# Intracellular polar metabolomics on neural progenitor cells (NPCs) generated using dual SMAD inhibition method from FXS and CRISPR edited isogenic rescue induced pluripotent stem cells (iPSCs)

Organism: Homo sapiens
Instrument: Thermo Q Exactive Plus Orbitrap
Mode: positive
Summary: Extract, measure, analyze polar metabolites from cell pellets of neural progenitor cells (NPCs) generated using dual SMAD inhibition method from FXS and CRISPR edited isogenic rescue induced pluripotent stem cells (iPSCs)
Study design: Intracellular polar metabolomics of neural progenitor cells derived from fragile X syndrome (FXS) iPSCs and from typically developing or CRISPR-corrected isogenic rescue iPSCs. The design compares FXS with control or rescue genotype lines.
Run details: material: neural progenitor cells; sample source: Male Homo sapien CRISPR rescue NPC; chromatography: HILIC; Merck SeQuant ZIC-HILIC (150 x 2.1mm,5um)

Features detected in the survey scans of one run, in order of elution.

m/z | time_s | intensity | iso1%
828.422 | 732 | 3.7e4 | -
128.954 | 733 | 7.7e4 | -
118.134 | 733 | 5.9e4 | -
182.092 | 733 | 5.3e4 | -
148.108 | 733 | 4.5e4 | -
128.107 | 733 | 4.3e4 | -
220.118 | 733 | 4.0e4 | -
100.040 | 735 | 4.0e4 | -
122.060 | 735 | 3.6e4 | -
147.084 | 735 | 3.0e4 | -
129.139 | 736 | 7.0e4 | -
156.149 | 736 | 6.3e4 | -
176.139 | 736 | 5.5e4 | -
180.065 | 736 | 4.9e4 | -
255.155 | 736 | 4.4e4 | -
205.097 | 736 | 3.3e4 | -
150.077 | 738 | 1.7e5 | -
268.186 | 738 | 1.5e5 | -
112.112 | 738 | 6.7e4 | -
828.087 | 738 | 6.5e4 | -
175.086 | 738 | 4.3e4 | -
146.165 | 739 | 2.1e5 | -
282.202 | 739 | 1.0e5 | -
298.197 | 739 | 7.5e4 | -
252.191 | 739 | 7.3e4 | -
238.176 | 739 | 5.7e4 | -
191.186 | 740 | 1.1e5 | -
89.060 | 740 | 5.4e4 | -
175.108 | 740 | 3.8e4 | -
155.982 | 740 | 3.8e4 | -
210.108 | 742 | 7.8e4 | -
212.105 | 742 | 5.1e4 | -
383.217 | 743 | 4.3e4 | -
127.050 | 743 | 4.3e4 | -
128.090 | 743 | 4.0e4 | -
231.181 | 743 | 3.7e4 | -
358.200 | 745 | 5.9e4 | -
103.087 | 745 | 5.8e4 | -
116.127 | 745 | 4.2e4 | -
248.077 | 745 | 3.8e4 | -
203.102 | 745 | 3.7e4 | -
490.151 | 746 | 6.6e4 | -
239.106 | 748 | 5.6e5 | -
277.061 | 748 | 1.5e5 | -
687.108 | 748 | 8.3e4 | -
118.090 | 748 | 7.2e4 | -
988.762 | 748 | 7.0e4 | -
212.105 | 748 | 6.0e4 | -
172.133 | 748 | 5.8e4 | -
118.083 | 748 | 5.6e4 | -
168.138 | 748 | 3.9e4 | -
360.032 | 749 | 5.4e5 | -
191.102 | 749 | 4.6e5 | -
468.182 | 749 | 2.8e5 | -
176.034 | 749 | 1.0e5 | -
82.066 | 749 | 8.2e4 | -
211.144 | 749 | 8.0e4 | -
214.099 | 749 | 7.8e4 | -
445.111 | 749 | 7.5e4 | -
681.093 | 749 | 7.1e4 | -
148.109 | 749 | 5.6e4 | -
313.175 | 749 | 5.0e4 | -
279.101 | 749 | 4.1e4 | -
177.066 | 749 | 3.9e4 | -
128.107 | 749 | 3.8e4 | -
258.060 | 750 | 7.3e5 | 10
194.045 | 750 | 6.4e5 | -
212.055 | 750 | 5.3e5 | 9
240.050 | 750 | 2.6e5 | -
222.116 | 750 | 1.4e5 | -
709.790 | 750 | 1.1e5 | -
400.053 | 750 | 1.0e5 | -
555.146 | 750 | 9.7e4 | -
166.050 | 750 | 9.5e4 | -
222.039 | 750 | 8.6e4 | -
138.018 | 750 | 6.8e4 | -
268.045 | 750 | 6.7e4 | -
80.519 | 750 | 6.6e4 | -
94.045 | 750 | 6.6e4 | -
150.055 | 750 | 6.0e4 | -
269.211 | 750 | 4.8e4 | -
210.112 | 750 | 4.5e4 | -
385.072 | 752 | 2.9e5 | 28
422.035 | 752 | 7.7e4 | -
180.044 | 752 | 6.1e4 | -
216.632 | 752 | 5.8e4 | -
148.060 | 753 | 2.1e5 | -
255.097 | 753 | 1.2e5 | -
225.123 | 753 | 4.4e4 | -
186.112 | 753 | 3.7e4 | -
401.049 | 755 | 1.1e5 | -
268.118 | 755 | 8.3e4 | -
177.095 | 755 | 5.5e4 | -
129.074 | 755 | 5.2e4 | -
97.040 | 755 | 4.0e4 | -
366.040 | 756 | 1.3e5 | -
407.054 | 756 | 8.3e4 | -
91.054 | 756 | 8.1e4 | -
206.081 | 756 | 4.7e4 | -
316.190 | 758 | 1.1e5 | -
239.160 | 758 | 4.9e4 | -
123.060 | 758 | 4.1e4 | -
130.106 | 758 | 3.8e4 | -
119.086 | 759 | 1.3e5 | -
417.376 | 759 | 5.5e4 | -
192.102 | 761 | 1.1e5 | -
150.112 | 761 | 4.3e4 | -
145.049 | 761 | 4.1e4 | -
184.108 | 761 | 4.0e4 | -
154.097 | 761 | 3.8e4 | -
255.155 | 762 | 5.2e4 | -
828.086 | 762 | 4.9e4 | -
207.017 | 762 | 4.2e4 | -
779.516 | 764 | 1.5e5 | -
709.933 | 764 | 1.1e5 | -
105.106 | 764 | 7.3e4 | -
122.060 | 764 | 4.8e4 | -
192.113 | 764 | 4.0e4 | -
127.087 | 765 | 5.8e5 | -
714.474 | 765 | 1.8e5 | 117
857.267 | 765 | 6.7e4 | -
237.163 | 765 | 5.3e4 | -
161.071 | 765 | 4.4e4 | -
163.144 | 765 | 4.0e4 | -
89.079 | 766 | 5.6e5 | -
779.608 | 768 | 1.8e5 | -
88.079 | 768 | 8.6e4 | -
161.165 | 768 | 5.2e4 | -
188.139 | 768 | 4.8e4 | -
155.982 | 768 | 4.3e4 | -
185.077 | 768 | 4.2e4 | -
714.724 | 769 | 2.9e5 | -
857.368 | 769 | 8.5e4 | -
278.995 | 769 | 4.8e4 | -
714.557 | 771 | 2.4e5 | -
779.699 | 771 | 1.2e5 | -
137.107 | 771 | 4.8e4 | -
250.176 | 771 | 4.8e4 | -
175.107 | 772 | 1.1e5 | -
659.668 | 772 | 5.6e4 | -
182.165 | 772 | 5.1e4 | -
779.790 | 774 | 1.6e5 | -
182.023 | 774 | 6.3e4 | -
103.123 | 774 | 5.2e4 | -
147.068 | 774 | 4.6e4 | -
175.103 | 775 | 5.2e4 | -
147.092 | 775 | 4.1e4 | -
158.117 | 775 | 3.9e4 | -
70.066 | 776 | 5.5e5 | -
714.641 | 776 | 2.8e5 | -
714.892 | 776 | 1.8e5 | -
88.073 | 776 | 9.9e4 | -
175.134 | 776 | 7.8e4 | -
220.112 | 776 | 5.9e4 | -
204.123 | 776 | 4.8e4 | -
147.113 | 778 | 8.3e5 | -
250.051 | 778 | 1.2e5 | -
391.052 | 778 | 6.1e4 | -
142.134 | 778 | 4.5e4 | -
128.082 | 778 | 4.4e4 | -
162.102 | 778 | 3.7e4 | -
158.092 | 779 | 7.1e5 | 9
197.101 | 779 | 4.8e5 | -
238.114 | 779 | 2.7e5 | -
157.108 | 779 | 1.6e5 | -
247.176 | 779 | 1.5e5 | -
239.149 | 779 | 1.1e5 | -
237.080 | 779 | 8.1e4 | -
131.101 | 779 | 6.7e4 | -
349.230 | 779 | 6.6e4 | -
150.112 | 779 | 4.9e4 | -
317.047 | 779 | 3.8e4 | -
386.206 | 781 | 2.5e5 | -
312.212 | 781 | 1.5e5 | -
779.426 | 781 | 1.5e5 | -
179.090 | 781 | 8.6e4 | -
154.097 | 781 | 6.4e4 | -
371.212 | 781 | 6.0e4 | -
326.228 | 781 | 5.6e4 | -
292.197 | 781 | 5.5e4 | -
210.112 | 781 | 4.5e4 | -
133.101 | 781 | 4.2e4 | -
126.103 | 782 | 2.7e5 | -
292.186 | 782 | 1.9e5 | -
219.082 | 782 | 1.8e5 | -
119.085 | 782 | 1.1e5 | -
254.092 | 782 | 1.0e5 | -
298.197 | 782 | 1.0e5 | -
253.096 | 782 | 9.2e4 | -
360.149 | 782 | 7.7e4 | -
172.133 | 782 | 5.0e4 | -
154.072 | 782 | 4.9e4 | -
97.040 | 782 | 4.1e4 | -
148.087 | 782 | 4.0e4 | -
70.066 | 784 | 5.9e5 | 9
175.111 | 784 | 3.6e5 | -
150.077 | 784 | 1.7e5 | -
175.129 | 784 | 1.6e5 | -
131.129 | 785 | 1.4e5 | -
182.129 | 785 | 6.9e4 | -
